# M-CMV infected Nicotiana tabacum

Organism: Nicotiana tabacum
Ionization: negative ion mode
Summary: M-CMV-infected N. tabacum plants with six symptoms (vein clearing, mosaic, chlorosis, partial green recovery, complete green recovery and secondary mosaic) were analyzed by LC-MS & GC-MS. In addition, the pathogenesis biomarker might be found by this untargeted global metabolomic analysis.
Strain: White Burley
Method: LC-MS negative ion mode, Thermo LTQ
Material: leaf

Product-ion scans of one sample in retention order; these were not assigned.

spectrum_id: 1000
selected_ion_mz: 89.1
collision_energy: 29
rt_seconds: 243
peakList:
  59.0: 1
  75.0: 1
  88.8: 1000

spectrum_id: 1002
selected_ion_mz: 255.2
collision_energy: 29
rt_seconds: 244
peakList:
  124.9: 1000
  125.8: 136
  126.8: 36
  137.1: 152
  167.1: 40
  183.0: 51
  192.0: 46
  195.2: 114
  210.1: 70
  211.0: 101
  212.0: 99
  227.1: 35
  236.1: 88
  237.2: 842
  238.2: 198
  239.1: 33
  241.0: 62
  255.1: 651

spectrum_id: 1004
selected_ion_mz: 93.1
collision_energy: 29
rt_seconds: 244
peakList:
  62.1: 1
  73.0: 2
  92.8: 1000

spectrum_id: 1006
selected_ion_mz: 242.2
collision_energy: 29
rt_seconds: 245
peakList:
  180.9: 626
  182.0: 82
  224.2: 55
  225.0: 1000
  226.1: 123

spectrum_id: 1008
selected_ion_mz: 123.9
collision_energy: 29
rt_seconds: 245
peakList:
  58.8: 26
  59.8: 57
  61.1: 53
  61.7: 1000
  77.9: 16
  78.9: 71
  79.5: 795
  81.0: 23
  90.7: 28
  91.9: 25
  92.9: 21
  96.8: 52
  103.9: 43
  104.8: 155
  123.8: 916

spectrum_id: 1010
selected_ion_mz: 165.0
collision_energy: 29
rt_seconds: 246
peakList:
  73.8: 210
  74.8: 211
  75.7: 110
  86.8: 105
  92.8: 293
  101.0: 174
  101.8: 164
  102.9: 113
  120.8: 177
  132.9: 352
  134.0: 140
  136.1: 344
  137.0: 714
  146.9: 811
  147.9: 212
  148.9: 1000
  150.0: 131
  164.8: 427

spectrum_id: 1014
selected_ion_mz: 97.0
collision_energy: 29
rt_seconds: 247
peakList:
  52.7: 25
  96.6: 1000

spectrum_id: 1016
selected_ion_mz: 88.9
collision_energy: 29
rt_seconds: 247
peakList:
  59.0: 1
  70.9: 1
  74.9: 1
  88.8: 1000

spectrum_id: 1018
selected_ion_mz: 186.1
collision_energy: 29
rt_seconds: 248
peakList:
  90.7: 152
  91.8: 264
  92.9: 212
  115.8: 124
  121.8: 179
  122.9: 140
  123.9: 363
  124.9: 323
  140.9: 234
  142.0: 142
  146.1: 94
  146.9: 509
  147.9: 450
  149.0: 142
  154.8: 116
  166.0: 422
  166.9: 1000
  168.0: 774

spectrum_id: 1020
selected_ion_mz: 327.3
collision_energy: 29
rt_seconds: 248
peakList:
  170.9: 1000
  172.0: 103
  193.1: 30
  200.1: 25
  201.0: 149
  209.1: 58
  211.0: 196
  221.0: 92
  229.1: 413
  230.1: 37
  239.1: 99
  247.3: 42
  273.3: 37
  290.6: 25
  291.3: 383
  292.3: 67
  309.1: 257
  310.3: 51

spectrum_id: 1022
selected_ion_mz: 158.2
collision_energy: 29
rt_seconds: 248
peakList:
  158.0: 1000

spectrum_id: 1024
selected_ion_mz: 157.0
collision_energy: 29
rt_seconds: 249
peakList:
  157.0: 1000
